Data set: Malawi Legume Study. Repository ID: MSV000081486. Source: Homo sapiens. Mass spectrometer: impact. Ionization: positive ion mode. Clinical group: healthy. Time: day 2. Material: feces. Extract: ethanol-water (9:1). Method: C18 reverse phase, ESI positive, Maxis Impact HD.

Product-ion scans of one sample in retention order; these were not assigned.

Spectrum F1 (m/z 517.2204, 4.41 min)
> [142.9424:999]
> [157.1053:97]
> [177.0585:108]
> [228.0339:119]
> [263.1146:91]
> [289.0717:125]
> [298.2257:91]
> [417.3272:142]
> [459.9675:91]
> [472.5222:105]
> [475.4023:94]
> [497.2824:119]
> [514.2958:114]
> [517.2208:528]

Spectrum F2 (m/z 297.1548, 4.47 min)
> [105.0735:226]
> [119.0903:116]
> [133.1032:162]
> [135.0206:104]
> [137.0328:113]
> [188.1594:116]
> [224.1278:419]
> [233.1311:788]
> [242.1291:140]
> [275.0175:113]
> [279.1794:113]
> [288.1477:226]
> [288.1918:137]
> [297.1560:999]

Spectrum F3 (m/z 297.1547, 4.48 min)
> [95.0913:134]
> [123.1194:154]
> [157.0986:119]
> [177.0156:177]
> [198.0721:154]
> [224.1308:215]
> [233.1464:151]
> [242.1333:177]
> [252.1413:145]
> [273.2420:125]
> [287.1845:119]
> [288.1452:235]
> [288.1940:148]
> [297.1552:999]

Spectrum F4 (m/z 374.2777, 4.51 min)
> [145.1046:72]
> [159.1204:62]
> [199.1513:60]
> [213.1662:74]
> [227.1816:45]
> [239.1810:113]
> [245.1549:76]
> [254.2052:72]
> [273.1863:42]
> [337.2529:50]
> [355.2642:999]
> [356.2671:320]
> [357.2720:42]
> [374.2782:93]

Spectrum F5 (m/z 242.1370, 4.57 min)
> [107.0916:80]
> [109.0910:56]
> [119.0878:56]
> [121.1078:60]
> [145.1055:62]
> [149.0542:63]
> [169.0702:78]
> [171.1204:62]
> [178.0947:62]
> [197.1100:145]
> [215.1200:164]
> [224.1244:658]
> [233.1326:999]
> [242.1360:841]

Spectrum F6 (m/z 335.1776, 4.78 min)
> [99.0479:509]
> [110.9703:451]
> [176.0757:333]
> [190.1370:607]
> [218.1821:411]
> [242.0929:353]
> [277.0653:431]
> [287.0823:411]
> [293.1068:529]
> [305.1009:431]
> [318.2633:999]
> [326.1680:470]
> [331.2178:392]
> [333.1674:411]

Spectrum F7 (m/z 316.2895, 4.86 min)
> [81.0761:120]
> [95.0906:114]
> [105.0376:84]
> [149.0655:160]
> [197.1875:91]
> [248.2379:109]
> [250.2562:124]
> [261.2394:78]
> [262.2525:94]
> [278.2535:117]
> [280.2646:999]
> [281.2664:140]
> [298.2762:204]
> [316.2854:120]

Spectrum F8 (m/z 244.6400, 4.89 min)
> [119.0889:96]
> [151.1143:90]
> [161.1389:107]
> [162.1128:84]
> [196.1163:122]
> [215.1238:221]
> [215.2705:93]
> [218.8589:93]
> [223.1658:105]
> [224.1276:999]
> [225.1298:154]
> [233.1299:456]
> [241.0501:84]
> [242.1393:168]

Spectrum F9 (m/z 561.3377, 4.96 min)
> [135.1195:97]
> [187.0574:107]
> [213.1621:100]
> [229.1828:124]
> [240.9636:110]
> [251.0527:107]
> [263.8791:97]
> [279.0951:94]
> [324.9265:97]
> [362.3442:117]
> [525.0453:130]
> [525.1605:97]
> [553.7230:114]
> [561.3409:999]

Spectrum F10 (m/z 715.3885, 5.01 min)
> [166.0651:63]
> [216.1007:192]
> [240.1272:88]
> [271.1548:125]
> [299.1417:999]
> [300.1456:132]
> [329.1863:85]
> [396.1433:77]
> [431.1837:197]
> [466.2350:72]
> [585.2670:100]
> [586.2785:70]
> [661.1801:68]
> [715.3945:175]

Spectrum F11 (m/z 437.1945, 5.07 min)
> [86.0992:54]
> [125.0733:59]
> [137.1347:54]
> [140.9163:50]
> [159.1275:57]
> [173.1436:75]
> [181.9610:54]
> [188.9191:50]
> [273.1886:57]
> [322.1503:75]
> [382.0651:61]
> [434.8147:64]
> [435.3028:61]
> [437.1973:999]

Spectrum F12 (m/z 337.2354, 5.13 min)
> [133.1073:66]
> [237.1143:53]
> [247.0875:64]
> [255.0300:53]
> [306.2895:54]
> [308.8928:56]
> [309.1272:81]
> [315.9015:56]
> [318.1785:60]
> [319.2299:56]
> [327.9741:81]
> [335.2131:66]
> [335.4062:53]
> [337.2356:999]

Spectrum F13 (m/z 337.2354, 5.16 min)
> [135.1237:39]
> [183.0824:44]
> [193.0756:39]
> [213.1659:32]
> [266.1522:37]
> [308.0427:37]
> [308.1694:44]
> [311.0958:34]
> [316.1216:40]
> [319.2717:37]
> [321.2677:61]
> [327.1144:36]
> [335.2254:49]
> [337.2356:999]

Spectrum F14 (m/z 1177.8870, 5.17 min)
> [357.2801:999]
> [358.2833:257]
> [375.2901:98]
> [785.5934:311]
> [786.5964:162]
> [787.6000:44]

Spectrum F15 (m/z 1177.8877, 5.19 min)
> [357.2800:999]
> [358.2833:255]
> [375.2904:99]
> [785.5935:329]
> [786.5967:168]
> [787.6007:45]

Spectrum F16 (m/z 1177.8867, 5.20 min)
> [357.2798:999]
> [358.2828:235]
> [375.2896:94]
> [785.5932:330]
> [786.5958:171]
> [787.6019:42]

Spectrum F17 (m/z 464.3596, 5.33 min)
> [184.0746:196]
> [264.2703:256]
> [282.2833:235]
> [324.2939:235]
> [396.3078:170]
> [410.3219:186]
> [426.3199:412]
> [428.3353:161]
> [444.3350:297]
> [445.3470:193]
> [446.3455:493]
> [447.3593:228]
> [462.3408:440]
> [464.3570:999]

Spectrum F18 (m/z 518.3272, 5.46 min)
> [86.1025:101]
> [104.1102:248]
> [110.0467:86]
> [165.1681:79]
> [166.0658:90]
> [184.0454:71]
> [184.0763:900]
> [249.1619:88]
> [263.2407:252]
> [293.0851:79]
> [379.8660:75]
> [469.6931:71]
> [495.5163:66]
> [518.3217:999]

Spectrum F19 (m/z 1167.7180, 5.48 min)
> [86.1015:788]
> [166.0883:486]
> [183.1520:609]
> [211.1468:606]
> [217.1349:999]
> [240.1017:500]
> [242.1517:695]
> [245.1293:625]
> [257.1264:699]
> [279.1715:488]
> [300.2912:502]
> [487.2328:658]
> [600.3113:509]
> [614.3392:474]

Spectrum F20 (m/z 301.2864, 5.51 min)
> [252.2708:111]
> [264.2703:73]
> [282.2809:999]
> [283.2840:199]

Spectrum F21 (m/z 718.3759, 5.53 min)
> [103.0406:122]
> [207.0094:145]
> [226.0488:134]
> [264.2715:145]
> [282.2744:281]
> [283.2836:109]
> [286.0717:81]
> [300.2899:122]
> [301.2935:101]
> [302.2988:92]
> [370.0891:166]
> [388.1015:418]
> [389.1120:115]
> [718.3786:999]

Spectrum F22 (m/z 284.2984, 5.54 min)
> [81.0746:41]
> [82.0700:47]
> [252.2725:103]
> [253.2736:81]
> [254.2850:68]
> [264.2701:100]
> [265.2730:72]
> [266.2844:46]
> [282.2805:999]

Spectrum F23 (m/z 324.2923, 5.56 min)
> [76.9769:79]
> [147.1136:54]
> [244.0295:58]
> [251.2424:64]
> [252.2787:66]
> [264.2394:70]
> [264.2656:62]
> [265.9666:66]
> [305.3002:73]
> [307.2305:97]
> [308.2709:89]
> [322.2239:58]
> [322.2716:999]
> [324.2919:174]

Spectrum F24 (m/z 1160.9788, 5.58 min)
> [86.1024:689]
> [120.0840:732]
> [211.1461:999]
> [216.1022:431]
> [217.1387:603]
> [226.1195:456]
> [240.0994:880]
> [242.1519:553]
> [245.1310:609]
> [257.1268:741]
> [282.2808:558]
> [370.2096:418]
> [487.2306:447]
> [671.3625:375]

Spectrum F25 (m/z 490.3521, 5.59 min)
> [83.0917:63]
> [85.0332:124]
> [145.0536:256]
> [147.1207:71]
> [184.0767:392]
> [240.1404:61]
> [246.2125:63]
> [282.2734:82]
> [315.1385:61]
> [419.1866:69]
> [435.9820:63]
> [472.3545:63]
> [488.3388:340]
> [490.3546:999]

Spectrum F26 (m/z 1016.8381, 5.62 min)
> [86.1015:999]
> [101.0760:396]
> [120.0852:793]
> [136.0796:469]
> [166.0887:465]
> [183.1533:348]
> [211.1482:329]
> [217.1346:674]
> [226.1181:372]
> [240.1003:437]
> [242.1546:374]
> [257.1261:485]
> [359.1693:342]
> [487.2268:331]

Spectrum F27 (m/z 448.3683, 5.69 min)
> [264.2704:209]
> [306.2847:98]
> [380.3168:300]
> [381.3193:109]
> [392.3163:162]
> [410.3271:760]
> [411.3294:190]
> [412.3437:180]
> [428.3369:888]
> [429.3395:322]
> [430.3518:492]
> [431.3564:143]
> [446.3492:999]
> [448.3642:441]

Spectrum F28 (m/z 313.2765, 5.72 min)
> [149.0632:78]
> [239.2326:42]
> [255.2328:62]
> [256.2400:45]
> [266.2893:134]
> [278.2875:94]
> [296.2956:999]
> [297.2994:97]
> [313.2753:132]

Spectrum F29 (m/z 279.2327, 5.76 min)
> [86.0997:176]
> [92.9527:134]
> [95.0913:582]
> [104.1157:224]
> [109.1041:165]
> [125.0020:190]
> [137.1329:338]
> [151.1518:200]
> [180.9613:138]
> [184.0770:400]
> [198.9727:138]
> [240.1015:224]
> [258.0446:158]
> [279.2324:999]

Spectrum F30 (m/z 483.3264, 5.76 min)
> [86.1015:59]
> [104.1112:338]
> [105.1169:41]
> [125.0024:112]
> [184.0754:999]
> [185.0786:61]
> [258.1112:45]
> [299.2618:58]
> [464.3162:84]
> [483.3278:334]

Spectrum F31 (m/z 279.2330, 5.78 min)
> [81.0747:172]
> [86.1012:210]
> [95.0898:474]
> [104.1115:565]
> [136.9343:167]
> [162.9485:213]
> [180.9608:275]
> [184.0765:999]
> [195.1426:162]
> [198.9712:151]
> [216.9815:186]
> [228.9841:213]
> [240.1015:256]
> [279.2322:681]

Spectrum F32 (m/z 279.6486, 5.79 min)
> [86.1008:376]
> [95.0907:260]
> [104.1112:676]
> [112.9932:291]
> [118.9277:337]
> [131.0028:273]
> [136.9355:334]
> [172.9540:260]
> [184.0771:999]
> [198.9679:326]
> [216.9792:329]
> [228.9796:398]
> [240.1009:329]
> [271.1440:273]

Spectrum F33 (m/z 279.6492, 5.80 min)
> [81.0755:158]
> [86.1036:132]
> [104.1112:617]
> [112.9947:191]
> [125.0051:211]
> [136.9340:197]
> [149.0117:131]
> [167.0474:223]
> [172.9552:131]
> [180.9596:183]
> [184.0755:999]
> [198.9721:174]
> [240.0980:174]
> [258.0425:188]

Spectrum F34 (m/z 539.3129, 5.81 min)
> [86.1020:92]
> [104.1120:760]
> [105.1120:43]
> [146.9846:214]
> [184.0763:117]
> [337.2709:125]
> [483.1946:47]
> [483.2491:999]
> [484.2531:106]
> [502.3322:63]
> [539.3165:632]

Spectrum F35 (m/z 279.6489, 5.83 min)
> [81.0730:189]
> [84.0882:168]
> [86.1013:250]
> [95.0904:160]
> [104.1118:625]
> [125.0064:243]
> [136.9333:211]
> [149.0170:172]
> [172.9583:325]
> [184.0763:999]
> [198.9699:251]
> [210.9671:214]
> [216.9823:200]
> [240.1025:443]

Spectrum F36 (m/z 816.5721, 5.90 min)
> [146.9856:127]
> [313.2740:142]
> [459.2483:264]
> [460.2538:49]
> [518.3224:999]
> [519.3262:274]
> [520.3329:46]

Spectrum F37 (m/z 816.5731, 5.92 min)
> [146.9852:116]
> [313.2750:140]
> [459.2489:291]
> [460.2519:61]
> [518.3222:999]
> [519.3252:276]
> [520.3281:50]

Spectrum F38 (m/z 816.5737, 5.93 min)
> [104.1116:66]
> [146.9857:47]
> [313.2753:70]
> [459.2487:337]
> [460.2524:72]
> [518.3226:999]
> [519.3262:256]
> [520.3281:48]

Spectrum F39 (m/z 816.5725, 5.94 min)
> [104.1117:95]
> [146.9855:46]
> [313.2751:77]
> [459.2494:434]
> [460.2528:88]
> [518.3222:999]
> [519.3248:280]
> [520.3268:56]

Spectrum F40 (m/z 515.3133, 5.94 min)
> [86.1010:96]
> [104.1115:579]
> [146.9853:151]
> [184.0762:80]
> [313.2746:174]
> [459.2485:999]
> [460.2527:128]
> [478.3283:58]
> [515.3153:558]

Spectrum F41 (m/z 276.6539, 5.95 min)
> [103.0598:318]
> [104.1118:955]
> [109.1046:256]
> [125.0057:389]
> [131.0014:310]
> [154.9478:274]
> [167.0499:637]
> [183.9705:248]
> [184.0761:804]
> [226.0148:274]
> [240.1048:460]
> [267.8573:283]
> [268.1590:999]
> [273.0083:310]

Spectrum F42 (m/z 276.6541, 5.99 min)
> [83.0668:150]
> [104.1145:181]
> [112.9932:456]
> [118.9270:254]
> [136.9337:238]
> [147.1192:166]
> [149.0174:150]
> [162.9507:207]
> [184.0768:999]
> [185.0795:135]
> [199.9799:212]
> [203.1877:171]
> [214.9410:207]
> [267.7155:140]

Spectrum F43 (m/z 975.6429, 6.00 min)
> [184.0763:345]
> [496.3413:999]
> [497.3444:255]
> [498.3497:42]

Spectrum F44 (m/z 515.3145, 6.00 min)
> [86.1020:104]
> [104.1118:623]
> [146.9864:138]
> [184.0773:77]
> [313.2753:180]
> [459.2486:999]
> [460.2539:142]
> [478.3328:52]
> [515.3161:689]

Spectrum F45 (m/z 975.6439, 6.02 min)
> [104.1121:50]
> [184.0764:308]
> [496.3403:999]
> [497.3454:225]
> [518.3246:49]

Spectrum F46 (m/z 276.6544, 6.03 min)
> [95.0911:264]
> [104.1121:397]
> [112.9955:316]
> [136.9373:668]
> [147.0454:250]
> [149.0155:521]
> [157.0287:301]
> [157.9131:220]
> [184.0756:999]
> [210.9710:257]
> [224.1046:250]
> [246.9932:301]
> [255.7246:309]
> [268.1474:419]

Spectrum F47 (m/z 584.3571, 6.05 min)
> [136.0794:462]
> [137.0828:68]
> [154.0894:186]
> [172.0994:202]
> [216.0426:57]
> [234.0548:213]
> [290.0820:134]
> [299.1403:95]
> [438.2967:73]
> [530.3245:999]
> [531.3289:261]
> [532.3367:206]
> [548.3361:90]
> [584.3558:130]

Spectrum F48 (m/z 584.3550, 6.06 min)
> [136.0793:657]
> [154.0897:258]
> [172.0999:167]
> [216.0457:61]
> [234.0548:217]
> [290.0780:111]
> [299.1384:117]
> [438.2979:70]
> [530.3246:999]
> [531.3272:290]
> [532.3411:221]
> [533.3413:53]
> [548.3333:77]
> [584.3561:126]

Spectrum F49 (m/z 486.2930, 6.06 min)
> [104.1125:762]
> [118.9244:127]
> [136.9326:181]
> [184.0774:470]
> [228.9827:270]
> [344.6528:251]
> [420.2209:141]
> [433.2070:148]
> [451.2078:127]
> [464.7707:788]
> [465.2790:454]
> [465.7744:157]
> [478.3355:261]
> [486.2937:999]

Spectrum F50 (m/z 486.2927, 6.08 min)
> [104.1119:888]
> [136.9329:165]
> [154.9435:175]
> [184.0781:564]
> [228.9803:274]
> [266.2858:253]
> [451.2120:190]
> [464.7692:999]
> [465.2769:824]
> [465.7822:377]
> [466.2850:210]
> [478.3304:338]
> [479.3383:159]
> [486.2951:785]

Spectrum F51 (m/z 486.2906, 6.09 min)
> [104.1114:354]
> [125.0014:228]
> [136.9341:439]
> [154.9455:230]
> [172.9560:401]
> [184.0774:596]
> [228.9806:420]
> [266.2839:379]
> [451.2134:241]
> [464.7723:999]
> [465.2692:628]
> [465.7840:332]
> [478.3278:623]
> [486.2881:653]

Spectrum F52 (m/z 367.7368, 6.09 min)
> [134.1368:161]
> [151.0916:157]
> [162.9467:168]
> [184.0743:514]
> [228.9841:238]
> [268.1558:185]
> [277.1537:999]
> [286.1499:175]
> [297.1651:286]
> [334.3084:154]
> [352.3231:213]
> [357.7590:147]
> [358.7149:164]
> [365.3056:168]

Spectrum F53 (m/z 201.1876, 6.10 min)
> [83.0895:62]
> [85.1067:44]
> [89.0641:162]
> [95.0891:92]
> [97.1059:113]
> [103.0787:181]
> [107.0814:46]
> [115.0789:49]
> [117.0948:98]
> [125.1001:44]
> [131.1064:49]
> [143.0550:49]
> [159.1362:50]
> [201.1866:999]

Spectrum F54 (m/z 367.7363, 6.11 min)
> [83.0909:192]
> [95.0911:189]
> [104.1117:393]
> [158.0409:198]
> [180.9614:204]
> [184.0765:515]
> [228.9805:229]
> [275.1562:421]
> [277.1564:999]
> [286.1624:459]
> [297.1758:185]
> [331.2072:229]
> [352.3316:311]
> [365.3130:210]

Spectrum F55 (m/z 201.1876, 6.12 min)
> [81.0763:133]
> [83.0512:88]
> [83.0921:102]
> [89.0635:111]
> [97.1056:80]
> [103.0793:162]
> [109.1044:71]
> [111.0834:90]
> [117.0956:166]
> [121.0903:80]
> [121.1091:71]
> [125.1043:52]
> [133.9940:67]
> [201.1887:999]

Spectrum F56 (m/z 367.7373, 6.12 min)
> [104.1097:183]
> [112.9953:171]
> [158.0439:151]
> [184.0751:500]
> [228.9788:203]
> [240.1049:276]
> [257.1516:146]
> [267.8859:146]
> [268.1573:264]
> [275.1483:168]
> [277.1576:999]
> [286.1601:286]
> [314.0643:201]
> [331.2087:231]

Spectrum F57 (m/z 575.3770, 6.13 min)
> [155.0146:60]
> [184.0751:34]
> [313.2750:625]
> [314.2775:107]
> [537.2906:27]
> [555.2926:67]
> [575.3766:999]

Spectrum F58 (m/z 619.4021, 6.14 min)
> [243.9428:103]
> [245.9364:150]
> [246.9248:94]
> [247.9354:101]
> [267.9438:138]
> [289.9459:104]
> [331.9549:160]
> [393.9706:160]
> [413.9777:141]
> [455.9868:97]
> [477.9888:145]
> [540.0054:275]
> [558.0156:141]
> [619.4034:999]

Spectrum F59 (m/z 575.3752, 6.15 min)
> [155.0152:95]
> [184.0780:60]
> [313.2747:999]
> [314.2792:240]
> [315.2793:42]
> [317.0630:41]
> [393.2438:52]
> [537.2782:53]
> [555.2952:109]
> [572.3692:41]
> [575.3760:718]

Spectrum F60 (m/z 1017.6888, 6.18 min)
> [104.1115:143]
> [184.0763:999]
> [478.3287:41]
> [496.3413:712]
> [497.3440:149]
> [498.3446:41]
> [522.3563:770]
> [523.3604:201]
> [1017.6912:666]

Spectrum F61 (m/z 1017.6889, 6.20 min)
> [104.1114:157]
> [184.0761:999]
> [185.0801:53]
> [478.3297:42]
> [496.3405:704]
> [497.3431:155]
> [522.3562:814]
> [523.3600:252]
> [524.3694:50]
> [1017.6924:611]

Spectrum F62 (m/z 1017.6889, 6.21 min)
> [104.1106:121]
> [184.0760:999]
> [185.0791:73]
> [258.1131:51]
> [478.3335:48]
> [496.3401:687]
> [497.3416:175]
> [504.3432:46]
> [522.3568:914]
> [523.3602:242]
> [524.3615:41]
> [1017.6915:530]

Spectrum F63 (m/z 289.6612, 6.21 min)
> [83.0917:465]
> [86.1019:349]
> [104.1142:999]
> [112.9954:436]
> [149.0128:279]
> [167.0499:517]
> [184.0781:871]
> [198.9676:389]
> [224.1030:285]
> [240.1007:674]
> [256.0033:604]
> [273.0148:354]
> [281.1570:441]
> [286.1632:296]

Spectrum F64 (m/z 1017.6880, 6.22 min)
> [104.1119:123]
> [184.0762:999]
> [185.0787:48]
> [478.3316:40]
> [496.3401:639]
> [497.3449:130]
> [504.3454:45]
> [522.3555:831]
> [523.3587:246]
> [544.3362:40]
> [1017.6902:506]

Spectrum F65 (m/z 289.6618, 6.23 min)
> [104.1108:153]
> [149.0138:166]
> [162.9480:146]
> [169.0296:156]
> [184.0757:999]
> [196.9357:187]
> [208.0144:173]
> [228.9752:156]
> [240.0995:248]
> [256.0027:269]
> [268.1723:160]
> [274.0114:156]
> [277.1583:251]
> [286.1593:435]

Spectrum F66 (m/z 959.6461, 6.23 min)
> [104.1113:65]
> [184.0758:409]
> [496.3397:258]
> [497.3411:51]
> [522.3556:999]
> [523.3604:280]
> [524.3611:51]

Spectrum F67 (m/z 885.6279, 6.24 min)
> [104.1108:102]
> [146.9863:43]
> [339.2915:51]
> [485.2661:378]
> [486.2657:76]
> [544.3369:999]
> [545.3400:298]
> [546.3483:57]

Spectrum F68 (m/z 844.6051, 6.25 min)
> [104.1106:114]
> [146.9859:41]
> [485.2637:331]
> [486.2668:65]
> [544.3372:999]
> [545.3412:240]
> [546.3469:49]

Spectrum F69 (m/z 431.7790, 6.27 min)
> [166.0681:75]
> [184.0755:201]
> [228.9780:77]
> [281.1591:145]
> [290.1675:224]
> [301.1722:76]
> [303.1830:79]
> [310.2677:119]
> [339.2199:97]
> [340.2933:145]
> [357.2314:112]
> [429.3275:133]
> [429.3681:111]
> [431.7787:999]

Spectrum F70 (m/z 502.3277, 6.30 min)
> [86.1011:55]
> [104.1111:386]
> [184.0747:77]
> [186.0790:31]
> [443.2550:609]
> [444.2556:125]
> [445.2590:26]
> [485.3471:44]
> [499.3146:44]
> [499.3584:70]
> [500.2900:34]
> [500.3687:57]
> [502.3264:999]

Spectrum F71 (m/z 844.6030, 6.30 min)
> [104.1114:98]
> [146.9857:44]
> [339.2918:44]
> [485.2651:382]
> [486.2699:103]
> [544.3371:999]
> [545.3416:305]
> [546.3415:49]

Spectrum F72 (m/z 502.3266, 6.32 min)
> [86.0993:29]
> [104.1115:348]
> [146.9842:29]
> [443.2538:652]
> [444.2567:108]
> [445.2679:41]
> [499.3431:39]
> [500.3493:43]
> [502.3271:999]

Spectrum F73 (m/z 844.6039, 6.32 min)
> [104.1115:113]
> [339.2894:49]
> [485.2645:376]
> [486.2684:78]
> [544.3377:999]
> [545.3408:290]
> [546.3447:40]

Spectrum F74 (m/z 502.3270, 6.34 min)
> [86.1014:73]
> [104.1111:317]
> [105.1182:24]
> [146.9850:39]
> [184.0762:39]
> [185.0782:24]
> [443.2532:466]
> [444.2562:246]
> [445.2697:102]
> [499.3378:45]
> [500.3690:43]
> [502.3271:999]

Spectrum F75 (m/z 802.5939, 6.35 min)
> [104.1117:135]
> [443.2541:342]
> [444.2547:101]
> [445.2671:73]
> [502.3271:999]
> [503.3334:252]
> [504.3417:175]

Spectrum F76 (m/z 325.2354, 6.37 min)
> [81.0781:286]
> [93.0792:114]
> [95.0902:309]
> [97.1036:163]
> [121.1041:288]
> [245.2208:140]
> [265.2507:134]
> [266.2830:149]
> [280.2974:149]
> [283.2542:137]
> [307.2849:222]
> [310.3143:673]
> [323.2552:178]
> [325.2315:999]

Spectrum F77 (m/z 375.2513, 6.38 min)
> [93.0748:42]
> [111.0817:48]
> [123.1210:51]
> [133.0999:46]
> [264.7611:40]
> [284.2743:40]
> [287.1363:66]
> [314.2537:62]
> [321.1944:44]
> [332.3056:48]
> [356.3368:86]
> [357.2777:55]
> [359.9415:60]
> [375.2518:999]

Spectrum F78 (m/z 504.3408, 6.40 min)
> [86.1021:91]
> [104.1111:449]
> [105.1144:35]
> [146.9844:71]
> [341.3020:29]
> [342.3075:29]
> [443.2531:323]
> [444.2513:87]
> [445.2682:569]
> [446.2719:180]
> [447.2836:32]
> [501.3204:48]
> [502.3279:618]
> [504.3400:999]

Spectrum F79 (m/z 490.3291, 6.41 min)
> [97.1051:75]
> [100.0807:163]
> [133.0839:67]
> [155.0145:74]
> [184.0766:150]
> [219.0770:74]
> [318.3158:410]
> [336.3338:186]
> [353.3044:282]
> [472.3276:78]
> [473.3150:73]
> [487.3588:78]
> [488.3217:126]
> [490.3288:999]

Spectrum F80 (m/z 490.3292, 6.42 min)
> [98.9864:50]
> [104.1134:71]
> [155.0143:74]
> [184.0767:133]
> [318.3132:432]
> [319.3159:137]
> [322.3139:63]
> [336.3204:98]
> [337.2770:59]
> [353.3043:139]
> [487.3044:62]
> [488.2824:56]
> [488.3137:87]
> [490.3302:999]

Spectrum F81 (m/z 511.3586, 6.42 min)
> [86.1017:50]
> [104.1111:371]
> [125.0031:89]
> [184.0763:999]
> [185.0792:87]
> [258.1122:93]
> [337.2731:58]
> [492.3457:44]
> [511.3584:379]

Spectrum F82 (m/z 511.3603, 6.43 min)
> [86.1015:47]
> [104.1117:329]
> [125.0043:81]
> [184.0761:999]
> [185.0788:67]
> [492.3431:56]
> [511.3584:248]

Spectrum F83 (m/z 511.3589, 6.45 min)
> [86.1013:48]
> [104.1112:315]
> [125.0034:90]
> [184.0758:999]
> [185.0778:49]
> [492.3431:46]
> [511.3582:294]

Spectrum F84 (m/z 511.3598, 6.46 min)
> [86.1015:42]
> [104.1114:343]
> [125.0034:99]
> [184.0760:999]
> [185.0793:44]
> [258.1114:46]
> [492.3446:62]
> [511.3590:304]

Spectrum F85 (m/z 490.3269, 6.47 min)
> [104.1135:52]
> [155.0146:95]
> [318.3161:186]
> [319.3279:72]
> [322.3085:50]
> [336.3297:159]
> [337.3289:59]
> [353.3051:122]
> [354.3144:50]
> [472.3136:146]
> [482.3546:70]
> [487.3557:83]
> [488.3607:125]
> [490.3283:999]

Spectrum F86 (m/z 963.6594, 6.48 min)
> [104.1124:61]
> [184.0757:152]
> [341.3067:299]
> [342.3125:59]
> [464.3152:56]
> [480.3450:108]
> [482.3579:999]
> [483.3335:142]
> [483.3644:303]
> [510.3575:80]

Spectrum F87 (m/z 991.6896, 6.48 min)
> [104.1106:101]
> [184.0764:512]
> [480.3453:51]
> [482.3596:441]
> [483.3630:94]
> [492.3397:42]
> [506.3579:95]
> [510.3561:999]
> [511.3589:242]

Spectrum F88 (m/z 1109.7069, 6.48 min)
> [154.0894:103]
> [184.0764:134]
> [341.3050:548]
> [342.3108:139]
> [480.3481:160]
> [482.3590:918]
> [483.3622:258]
> [510.3575:194]
> [556.3397:109]
> [574.3494:708]
> [575.3525:284]
> [592.3705:129]
> [628.3825:999]
> [629.3829:359]

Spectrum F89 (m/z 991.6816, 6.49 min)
> [104.1129:84]
> [184.0756:414]
> [341.3056:53]
> [482.3618:261]
> [483.3288:42]
> [483.3684:82]
> [492.3467:41]
> [506.3612:96]
> [510.3562:999]
> [511.3556:208]

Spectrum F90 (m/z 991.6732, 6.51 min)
> [104.1108:92]
> [184.0763:483]
> [341.3039:64]
> [482.3276:121]
> [482.3607:263]
> [483.3648:72]
> [492.3403:47]
> [506.3640:164]
> [507.3636:52]
> [510.3564:999]
> [511.3574:239]
> [512.3616:57]

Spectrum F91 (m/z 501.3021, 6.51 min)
> [86.1016:117]
> [104.1118:437]
> [120.9705:113]
> [184.0754:208]
> [341.3056:248]
> [443.2552:251]
> [445.2691:999]
> [446.2753:202]
> [461.2635:465]
> [462.2704:147]
> [477.2306:160]
> [480.2933:111]
> [495.2404:111]
> [498.3417:131]
